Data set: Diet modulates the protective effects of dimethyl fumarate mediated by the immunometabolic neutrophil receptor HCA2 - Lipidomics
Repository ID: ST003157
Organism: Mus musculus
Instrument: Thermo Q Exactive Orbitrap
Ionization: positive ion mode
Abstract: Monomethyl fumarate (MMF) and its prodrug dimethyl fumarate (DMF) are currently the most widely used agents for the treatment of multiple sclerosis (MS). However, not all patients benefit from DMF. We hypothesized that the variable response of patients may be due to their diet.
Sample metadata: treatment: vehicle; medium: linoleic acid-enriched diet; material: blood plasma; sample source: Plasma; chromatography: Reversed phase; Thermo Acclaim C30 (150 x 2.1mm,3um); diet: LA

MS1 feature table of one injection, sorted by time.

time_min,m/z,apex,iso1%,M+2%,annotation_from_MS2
21.32,808.775,1.7e7,60,-,
21.37,904.833,2.1e9,63,21,
21.37,930.848,6.8e8,66,23,
21.37,716.634,1.9e8,54,15,CE 22:5; C49H78O2 [M+NH4]+
21.37,605.550,1.7e8,43,11,C39H73O4+
21.37,909.787,1.7e8,66,20,
21.37,631.566,8.8e7,44,10,C41H75O4+
21.37,1389.218,8.2e7,106,56,
21.37,935.803,6.2e7,68,-,
21.37,721.589,4.3e7,52,11,
21.37,1577.417,1.9e7,-,-,
21.37,1582.371,1.7e7,-,-,
21.37,1552.406,1.7e7,-,-,
21.37,565.555,1.5e7,-,-,
21.41,878.818,1.0e9,61,20,
21.41,852.801,2.1e8,56,19,
21.41,883.772,1.1e8,55,18,
21.41,1313.187,9.3e7,99,-,
21.41,956.862,6.4e7,73,25,TG 58:4; C61H110O6 [M+NH4]+
21.41,579.535,6.2e7,37,-,
21.41,678.618,2.1e7,-,-,
21.41,1301.187,2.1e7,-,-,
21.41,857.756,1.9e7,60,-,
21.41,982.878,1.6e7,67,24,
21.46,1263.173,7.9e8,93,44,
21.46,640.602,2.6e8,47,11,
21.46,1885.740,1.4e8,148,99,
21.46,991.920,8.7e7,72,31,
21.46,1246.146,3.8e7,92,41,
21.46,1294.142,3.1e7,-,-,
21.46,1340.206,2.4e7,-,-,
21.46,1917.709,1.7e7,-,-,
21.46,1296.151,1.6e7,-,-,
21.50,666.618,1.7e9,51,12,CE 18:2; C45H76O2 [M+NH4]+
21.50,1315.203,1.1e9,101,50,C90H156NO4+
21.50,1289.188,1.0e9,98,47,
21.50,1911.755,1.6e8,142,97,
21.50,1237.157,1.5e8,93,41,
21.50,1017.936,1.1e8,80,31,
21.50,1937.770,8.2e7,141,106,
21.50,1859.724,5.3e7,140,90,
21.50,649.592,2.5e7,46,-,
21.50,1272.161,2.2e7,119,-,
21.50,1298.177,1.8e7,96,49,
21.50,1220.127,1.5e7,81,-,
21.55,369.351,2.0e9,30,4,C27H45+
21.55,671.573,1.2e8,47,-,
21.55,1963.785,6.0e7,152,-,
21.55,1320.156,3.4e7,99,50,
21.55,1833.709,2.3e7,147,-,
21.55,614.587,1.6e7,47,-,
21.60,692.634,6.3e8,52,13,CE 20:3; C47H78O2 [M+NH4]+
21.60,1341.219,5.4e8,104,52,
21.60,1989.801,2.9e7,131,-,
21.60,1043.952,2.5e7,82,34,
21.60,675.607,2.3e7,46,10,
21.64,1367.234,2.1e8,101,55,
21.64,697.589,1.6e8,52,13,
21.64,1346.172,3.9e7,111,55,
21.64,958.879,3.7e7,73,27,
21.64,810.790,2.9e7,61,16,
21.64,1372.188,2.8e7,102,48,
21.64,565.555,2.2e7,37,8,
21.64,836.806,2.1e7,57,-,
21.64,537.524,1.8e7,39,-,
21.69,906.848,1.5e8,61,20,
21.69,932.864,1.2e8,69,24,
21.69,1329.219,4.9e7,102,-,
21.69,1304.207,4.5e7,56,25,
21.69,911.803,2.0e7,56,-,
21.69,937.819,1.6e7,59,-,
21.69,1278.191,1.6e7,66,-,
21.69,1251.173,1.4e7,93,51,
21.74,880.833,6.9e7,62,20,
21.83,1326.277,6.9e8,98,48,
21.83,1976.885,1.7e8,150,-,
21.83,1333.320,8.6e7,92,46,
21.83,1984.931,6.4e7,73,-,
21.83,1325.270,4.5e7,-,-,
21.83,1026.995,3.4e7,75,31,
21.83,1331.229,3.4e7,99,47,
21.83,1309.252,3.1e7,82,46,
21.83,680.633,1.4e7,53,-,
21.88,1319.236,1.4e9,99,50,
21.88,369.351,1.3e9,30,4,C27H45+
21.88,668.634,5.1e8,49,13,
21.88,1019.952,1.4e8,82,31,
21.88,675.677,1.2e8,50,12,
21.88,1324.187,6.8e7,97,53,
21.88,1302.209,6.2e7,98,-,
21.88,673.589,6.0e7,49,-,
21.88,1974.784,2.3e7,-,-,
21.88,864.837,1.6e7,65,22,
21.88,1346.249,1.5e7,47,21,
21.93,1293.221,6.5e8,97,46,
21.93,1943.818,1.5e8,148,-,
21.93,1300.262,1.0e8,101,43,
21.93,1276.194,4.6e7,106,52,
21.93,1950.878,4.1e7,170,-,
21.93,1925.857,2.6e7,-,-,
